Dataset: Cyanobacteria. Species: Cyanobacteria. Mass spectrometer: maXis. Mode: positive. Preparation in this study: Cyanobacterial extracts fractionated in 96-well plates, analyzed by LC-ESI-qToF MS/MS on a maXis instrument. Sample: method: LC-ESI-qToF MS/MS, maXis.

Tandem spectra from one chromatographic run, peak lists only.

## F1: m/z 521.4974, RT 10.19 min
m/e: 132.9912,191.1424,270.3147,284.2928,307.7361,320.8611,321.8592,413.2715,416.0563,473.7750
INTENSITY: 45,56,50,43,47,100,44,43,46,56

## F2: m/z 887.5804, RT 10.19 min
m/e: 226.9500,413.2737,494.5650,495.5654,531.2444,549.2510,591.2584,608.2591,609.2690,610.2754
INTENSITY: 27,35,80,40,25,27,52,33,100,44

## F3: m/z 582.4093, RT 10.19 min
m/e: 115.1127,184.9124,301.7113,329.2454,413.2632,414.2724,496.3109,579.6790,580.4193,582.4027
INTENSITY: 6,7,6,7,15,8,7,6,6,100

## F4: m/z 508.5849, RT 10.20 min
m/e: 156.0856,160.9843,256.2635,284.2951,308.8857,371.1544,413.2674,473.4458,505.4997,508.5790
INTENSITY: 6,7,11,12,7,13,45,7,11,100

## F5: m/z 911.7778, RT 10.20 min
m/e: 226.9474,413.2658,414.2658,521.4908,522.4936,522.5949,523.4863,523.5997,537.2294,551.2676
INTENSITY: 11,40,17,100,45,28,10,10,9,19

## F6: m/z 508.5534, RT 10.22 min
m/e: 226.9524,256.2572,256.2950,257.2596,308.8882,371.1694,413.2615,443.0318,506.5829,506.8647
INTENSITY: 52,52,46,60,40,53,100,43,78,42

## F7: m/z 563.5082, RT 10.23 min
m/e: 173.0804,226.9501,362.9258,413.2751,430.9127,495.6631,558.9047,560.4997,561.3970,563.5012
INTENSITY: 5,5,3,1,2,1,1,1,2,100

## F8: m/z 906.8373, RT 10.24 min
m/e: 200.9527,226.9524,362.9275,413.2661,521.4899,522.6030,566.8887,631.2532,634.8834,702.8650
INTENSITY: 17,46,15,51,100,13,16,14,25,15

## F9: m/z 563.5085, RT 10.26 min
m/e: 158.9619,194.1311,226.9503,227.9570,294.9379,362.9308,413.2712,430.9167,548.8684,563.5027
INTENSITY: 2,1,4,1,1,7,2,6,1,100

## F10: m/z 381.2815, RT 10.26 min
m/e: 98.0959,145.9474,227.9683,242.9204,290.8162,301.2146,302.0822,376.8931,379.2653,381.2769
INTENSITY: 4,4,4,4,4,5,5,3,4,100

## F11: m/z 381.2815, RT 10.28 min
m/e: 158.9665,200.9496,253.8688,270.3144,339.8220,359.4346,363.2052,364.2804,379.2392,381.2758
INTENSITY: 9,10,8,7,8,8,10,8,9,100

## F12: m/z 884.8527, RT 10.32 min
m/e: 226.9529,494.5674,495.3052,495.5693,496.5685,549.2458,591.2602,608.2593,609.2673,610.2700
INTENSITY: 14,93,14,53,19,30,39,25,100,31

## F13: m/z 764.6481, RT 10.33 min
m/e: 226.9507,236.1478,356.0212,371.1808,413.2609,500.3922,501.3984,692.8256,760.9881,764.6370
INTENSITY: 26,17,12,12,22,27,17,11,11,100

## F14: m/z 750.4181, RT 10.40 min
m/e: 413.2639,693.3459,694.3441,709.3781,710.3825,711.3790,712.3815,713.3845,747.8376,750.4079
INTENSITY: 7,4,3,100,51,51,25,4,3,6

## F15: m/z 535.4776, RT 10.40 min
m/e: 145.0082,158.9624,327.1818,345.1953,413.2600,498.7993,500.7570,532.6136,532.8421,533.3641
INTENSITY: 81,100,75,76,90,74,72,97,75,97

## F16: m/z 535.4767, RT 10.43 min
m/e: 147.0017,148.0895,203.1474,226.9497,399.1363,430.9123,471.7966,495.2997,532.3770,533.1788
INTENSITY: 72,61,70,100,66,96,98,81,64,75

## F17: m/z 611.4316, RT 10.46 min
m/e: 123.0997,142.9356,165.0365,200.9594,226.9528,336.9115,386.8632,568.9937,603.9410,608.4319
INTENSITY: 28,31,31,30,100,29,32,37,39,36

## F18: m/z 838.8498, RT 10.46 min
m/e: 167.0984,226.9491,362.9229,414.2686,442.8717,566.8911,634.8779,702.8718,770.9725,771.4799
INTENSITY: 9,100,17,11,9,15,17,34,10,10

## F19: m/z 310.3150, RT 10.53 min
m/e: 113.0929,123.1263,157.0141,168.9871,236.2295,254.2522,255.1008,292.2965,308.1756,310.3111
INTENSITY: 8,11,9,7,9,8,9,17,7,100

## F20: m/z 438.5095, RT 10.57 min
m/e: 101.0048,242.2848,275.9326,300.9243,320.8565,336.1567,371.1636,380.1840,428.7517,438.5030
INTENSITY: 7,5,5,5,4,5,4,5,4,100

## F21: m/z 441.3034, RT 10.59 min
m/e: 158.9705,162.1098,301.1521,306.8942,315.1485,362.3336,381.0420,438.5032,439.5062,441.2974
INTENSITY: 2,2,2,5,3,2,3,30,19,100

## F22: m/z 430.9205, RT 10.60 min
m/e: 90.9754,158.9632,226.9505,235.0567,282.8147,311.3017,428.3273,428.4274,429.2447,429.4204
INTENSITY: 7,9,100,6,6,6,9,16,10,13

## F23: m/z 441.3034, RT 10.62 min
m/e: 226.9508,308.9031,315.1629,321.9448,371.1674,373.1699,438.2389,438.5038,439.5050,441.2989
INTENSITY: 2,2,2,1,4,2,2,30,19,100

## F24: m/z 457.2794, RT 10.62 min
m/e: 116.0691,221.9951,410.2473,413.2671,414.2699,415.2770,416.2997,454.2786,455.2994,455.3864
INTENSITY: 9,7,7,100,59,8,7,7,11,7

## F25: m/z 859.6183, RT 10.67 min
m/e: 184.8929,226.9505,413.2637,438.5116,439.5050,441.2985,442.3006,443.2984,466.5334,467.5348
INTENSITY: 12,22,12,15,12,100,30,10,32,15

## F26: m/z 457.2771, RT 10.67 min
m/e: 184.8912,190.0099,320.8580,377.3350,400.9716,413.2135,413.2657,414.2679,415.2688,457.2717
INTENSITY: 10,8,10,17,9,9,100,47,11,21

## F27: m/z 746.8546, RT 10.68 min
m/e: 693.3477,709.3796,710.3821,711.3755,746.8489
INTENSITY: 6,100,27,13,2

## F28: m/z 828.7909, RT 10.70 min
m/e: 226.9471,301.1432,302.1434,413.2654,414.2690,438.5003,439.5040,440.5046,441.2955,442.2987
INTENSITY: 14,14,13,92,36,100,17,19,83,13

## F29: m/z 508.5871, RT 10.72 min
m/e: 131.0699,284.3299,306.8939,356.1217,371.1821,413.2671,437.2314,439.1624,441.2962,508.5800
INTENSITY: 5,5,11,5,5,8,6,7,22,100

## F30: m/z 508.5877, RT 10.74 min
m/e: 107.0816,256.3098,270.3092,306.9256,308.9057,345.2029,413.2669,441.2928,475.8029,489.3949
INTENSITY: 35,37,50,36,38,35,89,100,35,36

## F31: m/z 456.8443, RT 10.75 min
m/e: 189.0153,252.8739,281.3266,301.1399,378.2994,386.2332,413.2659,414.2714,415.2191,415.2642
INTENSITY: 6,7,6,16,7,6,100,46,8,12

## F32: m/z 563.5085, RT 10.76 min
m/e: 158.9631,226.9502,294.9376,362.9253,430.9138,474.8881,504.3163,560.4064,561.3965,563.5016
INTENSITY: 10,16,6,24,12,3,3,3,3,100

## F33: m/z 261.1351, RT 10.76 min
m/e: 165.0879,174.9135,259.0383,259.1184,259.2113,259.2802,261.1321
INTENSITY: 9,6,7,7,7,5,100

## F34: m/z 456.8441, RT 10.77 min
m/e: 175.0214,211.2401,304.9280,317.9148,372.1678,413.2673,414.2699,415.2704,416.1854,455.3128
INTENSITY: 7,8,8,7,10,100,39,13,10,16

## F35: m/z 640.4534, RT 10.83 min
m/e: 147.0434,158.9699,226.9464,287.1561,301.1406,362.9235,507.1288,629.4484,637.9603,638.4776
INTENSITY: 58,47,100,59,53,59,48,52,57,51

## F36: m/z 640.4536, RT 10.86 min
m/e: 158.9646,226.9544,401.2256,434.9156,444.8663,469.9362,487.0719,498.8992,637.9575,638.4613
INTENSITY: 42,100,34,47,33,39,38,38,48,47

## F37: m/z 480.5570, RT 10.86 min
m/e: 208.0609,226.9451,256.3017,270.3071,361.2923,401.3532,413.2584,441.2963,442.2834,442.3116
INTENSITY: 26,27,44,28,28,28,100,86,39,26

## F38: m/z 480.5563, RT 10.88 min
m/e: 158.9570,178.9948,226.9673,243.9373,256.3026,257.1029,441.2909,443.3437,477.3003,478.3661
INTENSITY: 72,70,69,69,100,70,75,70,80,72

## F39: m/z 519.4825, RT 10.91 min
m/e: 123.0440,158.9680,184.8846,185.1413,270.3129,441.2888,455.3058,458.3952,463.5139,517.3589
INTENSITY: 68,68,71,74,100,88,89,62,71,97

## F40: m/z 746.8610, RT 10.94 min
m/e: 653.3203,693.3499,694.3539,709.3798,710.3818,711.3785
INTENSITY: 2,4,2,100,27,10

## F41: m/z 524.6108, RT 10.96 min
m/e: 184.8875,270.3148,320.8639,388.8527,456.3150,520.4812,521.4807,521.5926,522.4767,522.5968
INTENSITY: 3,4,5,2,3,3,5,3,4,100

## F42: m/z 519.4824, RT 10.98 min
m/e: 133.0874,180.8000,270.3138,341.8577,366.3727,455.3194,483.7282,517.3658,517.4622,519.4752
INTENSITY: 1,1,2,1,1,2,1,1,4,100

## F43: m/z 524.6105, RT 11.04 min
m/e: 184.8897,270.3136,455.3105,455.3456,456.3202,521.4845,521.5864,522.4833,522.5972
INTENSITY: 5,3,3,3,2,12,3,3,100

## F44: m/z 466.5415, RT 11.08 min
m/e: 129.9867,158.9673,218.1540,352.7992,386.2575,450.3885,463.2746,463.7952,464.3118,464.9016
INTENSITY: 64,84,63,69,52,54,91,100,56,68

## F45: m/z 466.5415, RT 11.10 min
m/e: 174.1013,225.7620,265.9662,352.8032,421.7832,463.7804,464.3561,464.4729,464.5175,466.5348
INTENSITY: 9,8,12,8,8,9,8,8,12,100

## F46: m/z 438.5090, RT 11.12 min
m/e: 127.1580,149.0237,242.2835,288.0865,309.8933,312.7938,371.1624,419.0933,435.0501,438.5026
INTENSITY: 2,2,2,2,2,2,3,2,2,100

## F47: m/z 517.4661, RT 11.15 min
m/e: 226.9496,242.9271,243.9402,311.9288,379.9109,476.3315,515.2910,515.3532,515.4461,517.4592
INTENSITY: 5,2,3,3,2,3,4,8,2,100

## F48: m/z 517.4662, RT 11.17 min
m/e: 130.1583,226.9531,232.1339,243.9420,485.8020,514.3124,514.5374,515.3520,515.5378,517.4608
INTENSITY: 2,3,2,2,2,3,3,9,3,100

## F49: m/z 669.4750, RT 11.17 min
m/e: 226.9507,227.9533,281.0774,284.8670,362.9313,430.9131,636.9000,666.9927,667.3954,669.4670
INTENSITY: 14,5,4,4,6,5,5,5,8,100

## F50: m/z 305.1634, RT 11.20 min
m/e: 135.0877,218.9246,232.1000,235.1270,240.1671,246.1065,303.1071,303.1409,303.1848,303.2137
INTENSITY: 39,40,36,35,36,43,41,100,51,38

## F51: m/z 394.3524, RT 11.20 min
m/e: 134.0960,149.0293,158.9617,226.9499,232.8889,282.3126,295.2374,322.2503,323.2582,392.3920
INTENSITY: 100,20,15,45,18,15,16,38,20,17

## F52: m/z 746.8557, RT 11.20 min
m/e: 158.9618,200.9542,226.9558,252.8784,693.3376,694.3581,709.3799,710.3846,744.8226,746.8477
INTENSITY: 6,6,6,5,6,7,100,57,14,39

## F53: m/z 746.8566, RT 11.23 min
m/e: 226.9530,494.5681,540.7980,540.8813,675.4238,693.3535,709.3790,710.3793,711.3797,744.8271
INTENSITY: 21,8,6,13,9,18,100,34,14,11

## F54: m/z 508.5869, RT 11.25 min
m/e: 135.9450,254.2847,256.2893,465.0174,469.3306,470.3413,479.3789,506.5233,506.5727,508.5817
INTENSITY: 5,5,6,5,7,11,5,6,8,100

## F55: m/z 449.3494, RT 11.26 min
m/e: 149.0263,223.1172,226.9524,238.9599,242.9242,267.1568,419.2648,434.3160,447.1572,447.1991
INTENSITY: 77,84,72,80,94,75,100,73,80,73

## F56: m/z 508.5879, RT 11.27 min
m/e: 226.9523,256.2746,256.2923,325.8161,371.1695,430.2981,469.3228,505.3324,506.5566,508.5808
INTENSITY: 5,3,5,3,5,3,9,4,5,100

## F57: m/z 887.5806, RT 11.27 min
m/e: 226.9507,438.5056,494.5674,548.2592,549.2496,591.2599,609.2686,610.2707,815.5420,887.5706
INTENSITY: 27,16,54,19,39,69,80,36,14,100

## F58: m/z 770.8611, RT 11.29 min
m/e: 158.9639,226.9527,226.9804,362.9288,430.9148,469.9197,498.9055,566.8915,634.8735,702.8752
INTENSITY: 14,100,7,11,20,7,39,18,20,7

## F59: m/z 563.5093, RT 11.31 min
m/e: 159.0040,227.0097,295.0096,357.2308,363.0185,364.0106,431.0238,560.5605,561.5390,561.6287
INTENSITY: 76,100,35,18,79,17,81,22,35,33

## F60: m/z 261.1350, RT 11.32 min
m/e: 111.1113,138.1468,149.1056,159.9888,179.0334,234.0983,247.2887,258.3202,259.1707,259.2968
INTENSITY: 91,79,60,62,72,60,76,88,100,97

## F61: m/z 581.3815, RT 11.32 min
m/e: 235.1933,308.3487,352.9302,363.0272,448.0143,464.0334,475.5475,573.0689,578.5089,579.3948
INTENSITY: 100,68,53,54,61,56,62,61,53,53

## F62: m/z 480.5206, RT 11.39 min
m/e: 205.2257,227.0670,280.1927,371.3520,399.2331,413.4756,441.5179,454.2718,478.4727,478.5142
INTENSITY: 54,100,51,72,66,62,66,57,74,60

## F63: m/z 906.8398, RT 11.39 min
m/e: 227.0672,363.1138,431.1341,519.7408,567.1812,635.2006,771.2403,891.0190,892.0117,904.0290
INTENSITY: 100,24,20,44,21,21,30,30,22,33

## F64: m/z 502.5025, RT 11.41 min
m/e: 159.0415,184.9893,227.0658,228.0672,345.4168,365.1779,389.0544,437.4890,500.5462,500.7701
INTENSITY: 56,61,69,79,64,63,100,61,63,82

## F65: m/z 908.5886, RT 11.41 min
m/e: 159.0455,227.0682,519.7391,635.1974,771.2564,822.9741,891.0214,892.0272,893.0104,905.0311
INTENSITY: 30,100,31,24,33,24,76,24,37,25

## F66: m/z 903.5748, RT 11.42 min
m/e: 227.0679,363.1093,519.7349,521.5151,565.5315,625.5872,635.1944,675.8038,703.2196,891.0356
INTENSITY: 100,25,26,38,41,26,28,29,36,34

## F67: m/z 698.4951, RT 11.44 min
m/e: 227.0663,243.0528,291.1502,363.1127,389.4806,421.1101,431.1328,499.1588,567.1748,594.1186
INTENSITY: 100,13,12,18,13,13,37,32,48,12

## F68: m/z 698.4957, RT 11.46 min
m/e: 159.0437,227.0659,363.1106,431.1315,499.1561,567.1717,635.1949,664.7798,688.3362,696.7861
INTENSITY: 22,100,43,78,23,86,20,20,16,17

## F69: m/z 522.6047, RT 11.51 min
m/e: 184.8863,270.3145,320.8637,385.1706,480.5109,481.5155,519.3140,519.4726,520.4790,520.5814
INTENSITY: 11,29,11,10,30,15,13,100,51,11

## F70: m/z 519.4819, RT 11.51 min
m/e: 173.0546,226.9627,270.3164,271.3175,284.3019,311.9281,334.7815,516.4584,517.4629,517.5200
INTENSITY: 23,21,100,35,23,24,21,21,24,31

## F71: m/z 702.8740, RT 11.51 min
m/e: 158.9634,226.9503,430.9137,431.9170,498.9002,566.8931,698.4805,698.9874,699.4858,699.9893
INTENSITY: 26,100,59,15,15,23,22,57,52,21

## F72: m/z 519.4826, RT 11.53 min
m/e: 158.9576,268.3059,270.3157,315.1952,436.1838,485.3002,516.5114,517.3706,517.5168,517.5575
INTENSITY: 46,50,100,45,50,48,60,80,79,50

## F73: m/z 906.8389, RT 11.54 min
m/e: 158.9670,226.9518,362.9224,430.9083,565.2519,566.2517,566.8892,634.8746,903.5455,904.5499
INTENSITY: 14,100,29,23,16,17,23,16,26,28

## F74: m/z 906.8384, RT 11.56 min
m/e: 158.9607,226.9488,294.9351,362.9229,498.8987,537.2120,625.2689,631.2510,770.8474,903.5610
INTENSITY: 35,100,18,36,22,19,19,14,20,34

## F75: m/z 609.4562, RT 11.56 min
m/e: 226.9505,297.1865,336.9287,339.1915,367.2263,368.2307,404.9122,520.5762,563.4288,609.4497
INTENSITY: 12,11,12,100,9,22,11,11,10,15

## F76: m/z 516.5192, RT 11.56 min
m/e: 106.9495,189.0749,226.9538,242.9226,243.9370,245.9181,329.3552,378.8868,441.2906,514.5248
INTENSITY: 37,34,74,39,55,37,38,34,36,100

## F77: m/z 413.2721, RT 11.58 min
m/e: 158.9647,258.2884,278.1506,278.8941,284.2913,371.0029,371.1659,373.1604,377.3007,411.3137
INTENSITY: 61,62,63,68,63,61,100,49,55,54

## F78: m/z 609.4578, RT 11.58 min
m/e: 150.0624,214.1444,288.1633,339.1895,340.1938,341.1929,367.2266,423.2619,508.3198,609.4507
INTENSITY: 6,6,8,100,17,14,7,7,6,15

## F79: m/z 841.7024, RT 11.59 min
m/e: 226.9511,291.1930,294.9406,430.9143,498.8995,566.8837,586.4561,634.8719,702.8672,839.6697
INTENSITY: 100,24,15,35,21,20,15,22,38,31

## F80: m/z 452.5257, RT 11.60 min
m/e: 148.9824,159.0832,171.0040,228.2671,242.2875,299.0797,385.1816,419.2522,431.0660,452.5191
INTENSITY: 9,10,9,14,12,12,9,9,9,100

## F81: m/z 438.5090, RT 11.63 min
m/e: 154.9684,194.1223,215.2564,240.2751,252.8806,268.8866,332.7133,371.1645,398.3263,438.5035
INTENSITY: 3,3,3,5,3,3,3,8,4,100

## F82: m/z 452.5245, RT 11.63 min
m/e: 161.0648,188.9827,240.0931,259.0231,367.1579,371.1537,385.2213,409.6865,413.2540,452.5195
INTENSITY: 4,5,6,12,5,5,5,5,8,100

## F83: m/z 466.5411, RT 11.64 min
m/e: 159.9680,168.0390,184.8877,226.9473,242.2846,277.9126,367.7912,463.4538,463.7904,464.4764
INTENSITY: 74,72,86,83,78,76,78,90,90,100

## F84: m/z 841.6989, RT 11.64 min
m/e: 226.9522,362.9302,430.9151,498.9157,566.8921,585.4495,634.8644,702.8594,839.6827,841.6870
INTENSITY: 100,13,24,13,13,26,23,23,22,30

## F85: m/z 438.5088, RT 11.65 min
m/e: 150.0263,226.9512,237.9884,260.7483,286.3057,321.9049,371.1602,371.3453,372.1703,438.5023
INTENSITY: 2,6,2,3,4,3,9,3,3,100

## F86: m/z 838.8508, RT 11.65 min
m/e: 158.9644,226.9505,291.1922,362.9268,430.9107,566.8856,567.8889,585.4465,586.4480,702.8689
INTENSITY: 19,100,20,19,27,29,18,20,26,37

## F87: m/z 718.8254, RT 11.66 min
m/e: 226.9505,447.8111,498.9056,570.4907,650.9932,715.4105,715.6538,716.4292,716.7927,718.8202
INTENSITY: 63,13,12,13,13,20,13,13,15,100

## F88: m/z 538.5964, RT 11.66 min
m/e: 171.1198,203.1758,284.2908,444.3701,445.3770,492.5461,494.5285,536.4430,536.5749,538.5912
INTENSITY: 20,17,23,24,18,26,14,24,100,46

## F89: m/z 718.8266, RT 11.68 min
m/e: 195.0963,226.9527,227.2016,274.9538,362.9369,388.8105,446.8814,634.8744,702.8785,715.3734
INTENSITY: 32,100,39,37,74,33,34,31,32,39

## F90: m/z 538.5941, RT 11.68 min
m/e: 159.1170,169.0961,209.1320,256.2576,268.2174,284.2915,444.3759,535.4721,536.4343,536.5759
INTENSITY: 17,19,12,13,13,14,24,17,27,100

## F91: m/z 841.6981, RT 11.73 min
m/e: 158.9633,226.9507,291.1908,362.9283,430.9143,566.8890,585.4391,702.8573,839.6711,841.6862
INTENSITY: 21,100,23,24,28,32,23,31,23,44

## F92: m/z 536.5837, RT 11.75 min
m/e: 135.1180,156.0950,183.1111,226.9484,284.2912,444.3774,445.3785,494.5302,534.5692,536.5761
INTENSITY: 8,7,6,10,25,15,8,9,6,100

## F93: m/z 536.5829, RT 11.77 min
m/e: 119.0825,147.1106,157.1052,172.1229,265.9572,284.2936,326.3443,444.3729,494.5274,536.5756
INTENSITY: 6,8,8,6,14,16,7,14,8,100

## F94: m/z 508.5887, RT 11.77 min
m/e: 214.1508,226.9524,256.2965,257.3033,272.2613,466.5029,492.5521,505.3726,505.5112,506.5292
INTENSITY: 71,74,95,77,71,85,70,68,100,84

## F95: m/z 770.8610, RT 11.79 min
m/e: 158.9619,226.9498,362.9232,430.9122,431.9209,498.8995,566.8859,634.8731,702.8625,768.6276
INTENSITY: 22,100,35,62,17,84,38,25,16,12

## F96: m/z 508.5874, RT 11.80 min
m/e: 155.0694,186.0850,270.3135,284.2944,371.1631,427.8680,438.3005,441.2860,506.5288,506.5606
INTENSITY: 55,43,64,51,85,53,47,45,43,100

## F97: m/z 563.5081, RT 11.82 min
m/e: 158.9640,226.9495,284.2889,294.9363,362.9243,430.9165,560.3957,560.5228,561.4871,563.5015
INTENSITY: 14,22,5,10,20,12,4,7,5,100

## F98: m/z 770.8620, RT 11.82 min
m/e: 158.9641,226.9520,227.9545,362.9244,430.9115,498.9009,499.9071,566.8874,634.8757,702.8625
INTENSITY: 46,100,13,44,45,28,13,16,20,25

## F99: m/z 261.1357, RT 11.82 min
m/e: 79.8987,119.0965,163.1222,169.0466,190.9797,194.2056,233.1563,242.1172,259.2809,261.1320
INTENSITY: 7,6,6,7,7,6,8,8,6,100

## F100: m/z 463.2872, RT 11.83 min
m/e: 158.9656,226.9530,242.2823,254.9038,256.9605,271.0710,326.8729,362.9241,404.9871,455.8614
INTENSITY: 19,100,16,15,16,16,21,15,22,16

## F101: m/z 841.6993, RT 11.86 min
m/e: 226.9518,291.1949,362.9289,430.9135,566.8912,585.4436,634.8740,702.8671,839.6705,841.6951
INTENSITY: 100,19,34,32,37,16,23,33,30,42

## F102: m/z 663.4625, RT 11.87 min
m/e: 226.9520,439.2064,495.2668,496.2675,551.3259,552.3452,607.3867,608.4008,661.4502,663.4561
INTENSITY: 29,60,64,22,29,19,43,31,43,100

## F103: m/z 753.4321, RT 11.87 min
m/e: 94.0726,164.9207,226.9520,685.4393,686.4386,687.4459,709.3755,710.3917,711.3826,753.4268
INTENSITY: 10,11,28,100,55,16,14,14,18,22

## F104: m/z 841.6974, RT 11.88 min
m/e: 158.9659,226.9521,291.1920,362.9279,430.9149,566.8881,634.8785,702.8648,839.6744,841.6862
INTENSITY: 12,100,13,20,29,16,13,17,24,15

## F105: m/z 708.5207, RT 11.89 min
m/e: 439.2024,495.2687,496.2696,551.3295,552.3280,607.3924,608.3954,663.4545,664.4598,708.5143
INTENSITY: 19,68,23,40,14,11,10,66,51,100

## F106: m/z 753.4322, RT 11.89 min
m/e: 226.9481,430.9382,685.4357,686.4395,686.5225,687.4419,709.3730,710.3923,711.3870,712.3958
INTENSITY: 5,4,100,44,7,13,5,8,7,6

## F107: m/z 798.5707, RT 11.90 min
m/e: 130.1578,136.1120,137.1158,158.9617,226.9499,352.9085,362.9306,463.7792,566.8881,685.4359
INTENSITY: 14,100,23,13,23,12,31,14,12,13

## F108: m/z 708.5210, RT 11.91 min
m/e: 439.2017,495.2644,496.2692,551.3281,552.3322,607.3887,663.4543,664.4559,665.4591,687.4671
INTENSITY: 11,86,33,52,14,20,100,52,10,7

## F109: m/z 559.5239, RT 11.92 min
m/e: 158.9628,226.9414,248.9810,249.1425,256.9637,524.3615,525.2915,540.5070,557.3670,559.5177
INTENSITY: 15,12,9,26,8,9,9,8,17,100

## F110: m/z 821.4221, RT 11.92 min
m/e: 158.9623,161.1078,226.9498,430.8984,487.8164,488.8307,685.4358,685.5002,686.4344,687.4424
INTENSITY: 11,13,27,10,8,12,100,11,37,18

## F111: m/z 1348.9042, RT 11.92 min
m/e: 158.9653,228.9575,310.9277,634.8823,685.4326,686.4367,687.4464,855.8123,906.8217,1348.8922
INTENSITY: 10,10,12,10,100,47,20,12,13,14

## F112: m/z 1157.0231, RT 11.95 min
m/e: 226.9482,362.9210,430.9084,430.9359,494.5626,495.5663,496.5656,496.9568,498.9001,1157.0129
INTENSITY: 16,17,8,14,100,45,9,7,15,13

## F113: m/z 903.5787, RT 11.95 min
m/e: 158.9655,226.9510,241.0642,362.9258,498.9048,565.2352,566.8875,625.2713,634.8767,770.8600
INTENSITY: 15,100,11,17,13,13,14,18,23,16

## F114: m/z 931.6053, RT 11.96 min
m/e: 226.9504,565.2777,566.2834,567.2792,607.2538,608.2649,844.5825,845.5925,918.6003,931.5915
INTENSITY: 21,100,86,19,20,21,27,16,30,95

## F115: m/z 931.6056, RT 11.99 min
m/e: 226.9515,565.2817,566.2853,567.2874,606.2466,653.2946,844.5842,845.6011,918.5996,931.5938
INTENSITY: 20,100,83,21,12,17,14,12,11,82

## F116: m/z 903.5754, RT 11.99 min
m/e: 158.9655,226.9512,362.9288,430.9099,537.2479,538.2625,566.8935,702.8669,770.8573,903.5674
INTENSITY: 26,100,28,27,19,25,21,30,41,62

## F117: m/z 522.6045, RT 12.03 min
m/e: 212.2561,270.3158,271.3185,286.7970,320.8567,436.4824,518.2939,519.4789,520.3701,520.5723
INTENSITY: 23,100,25,23,32,22,20,29,26,76

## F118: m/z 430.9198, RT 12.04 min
m/e: 158.9637,226.9498,227.9603,228.9569,294.9404,311.2990,312.3007,362.9279,429.2242,429.3781
INTENSITY: 35,100,8,7,9,11,7,9,7,9
